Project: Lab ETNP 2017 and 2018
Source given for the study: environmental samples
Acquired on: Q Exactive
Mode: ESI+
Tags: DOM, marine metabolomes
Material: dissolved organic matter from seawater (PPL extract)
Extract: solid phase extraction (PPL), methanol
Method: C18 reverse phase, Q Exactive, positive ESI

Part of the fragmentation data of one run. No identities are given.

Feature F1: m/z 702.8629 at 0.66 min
strong (>30%): 90.9766 158.9640 226.9514
medium (5-30%): 294.9385 362.9261 430.9132

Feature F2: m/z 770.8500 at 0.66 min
strong (>30%): 90.9766 158.9640 226.9514
medium (5-30%): 362.9261 430.9135
weak (<5%): 294.9386

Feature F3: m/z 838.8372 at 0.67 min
strong (>30%): 158.9640 226.9514
medium (5-30%): 90.9766 294.9386 362.9262 430.9135

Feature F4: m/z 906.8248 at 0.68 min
strong (>30%): 158.9640 226.9514
medium (5-30%): 90.9766 362.9260 430.9133
weak (<5%): 294.9388

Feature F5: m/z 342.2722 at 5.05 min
strong (>30%): 240.1592 242.1718 268.1907 270.2034 313.2454
medium (5-30%): 212.1644 214.1777 241.1653 255.2036 269.1963 283.2361 297.2184 299.2293 301.0730 311.2333 324.2612 342.2734
weak (<5%): 84.0810 86.0932 253.1916

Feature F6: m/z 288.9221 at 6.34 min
strong (>30%): 90.9767 220.9347

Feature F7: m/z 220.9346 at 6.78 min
strong (>30%): 90.9767

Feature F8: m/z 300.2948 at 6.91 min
strong (>30%): 198.1822 224.2010 226.2135 269.2556 271.2682
medium (5-30%): 196.1695 197.1753 199.1883 200.1947 211.2132 213.2270 225.2063 227.2195 228.2258 255.2403 282.2830 300.2945
weak (<5%): 100.1119 111.0803 170.1876 239.2454 257.2523

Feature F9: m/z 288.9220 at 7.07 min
strong (>30%): 90.9767 201.1250 220.9346
medium (5-30%): 123.0802 243.1353 271.1309

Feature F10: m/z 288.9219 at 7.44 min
strong (>30%): 90.9766 220.9346
medium (5-30%): 226.1805

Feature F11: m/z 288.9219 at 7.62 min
strong (>30%): 90.9767
medium (5-30%): 220.9348 257.2301

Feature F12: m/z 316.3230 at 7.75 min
strong (>30%): 214.2102 240.2290 242.2415 285.2837 287.2963
medium (5-30%): 212.1976 213.2039 215.2164 227.2420 229.2545 238.2165 241.2351 271.2677 298.3117 316.3222
weak (<5%): 113.0931 211.1911 255.2736 259.2658 269.2558 286.2893
